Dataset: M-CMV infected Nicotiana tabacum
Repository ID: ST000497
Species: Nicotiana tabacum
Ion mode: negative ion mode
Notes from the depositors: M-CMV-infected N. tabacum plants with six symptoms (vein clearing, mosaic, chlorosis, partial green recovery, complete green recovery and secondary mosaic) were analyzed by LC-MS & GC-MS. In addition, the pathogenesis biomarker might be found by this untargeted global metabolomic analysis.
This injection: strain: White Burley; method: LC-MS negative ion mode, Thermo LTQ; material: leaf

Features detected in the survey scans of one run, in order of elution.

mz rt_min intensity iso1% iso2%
234.0 2.93 6.7e3 22 -
437.1 2.93 5.4e3 30 -
284.2 2.93 5.0e3 - -
634.2 2.93 4.1e3 50 -
236.0 2.93 3.9e3 - -
468.0 2.94 1.9e4 34 -
419.1 2.94 1.5e4 35 -
421.2 2.94 1.0e4 21 21
823.1 2.94 8.2e3 31 17
636.2 2.94 5.1e3 25 -
269.1 2.95 1.5e4 21 8
470.0 2.95 6.2e3 28 -
702.3 2.95 2.3e4 38 11
681.0 2.98 1.2e4 36 15
681.0 2.99 1.5e4 30 12
215.1 3.04 1.4e4 13 -
686.3 3.08 9.3e3 37 -
702.2 3.09 5.3e3 36 11
385.2 3.09 4.4e3 21 -
146.0 3.12 4.1e3 - -
387.1 3.14 4.5e3 21 18
242.1 3.17 4.4e5 16 -
244.0 3.17 3.9e5 10 1
486.8 3.17 6.9e4 - -
488.8 3.17 3.8e4 20 -
484.8 3.17 3.8e4 - -
486.1 3.17 2.0e4 - -
716.3 3.17 1.3e4 39 12
509.0 3.17 9.0e3 30 -
325.9 3.17 6.1e3 35 -
328.0 3.17 5.9e3 34 15
754.1 3.17 5.7e3 40 -
507.0 3.17 5.2e3 21 -
752.0 3.17 5.1e3 37 -
511.1 3.17 4.4e3 28 -
998.8 3.17 4.1e3 42 -
779.9 3.18 5.0e3 47 20
226.1 3.19 2.1e4 15 -
228.2 3.19 7.2e3 - -
698.3 3.24 2.3e4 39 13
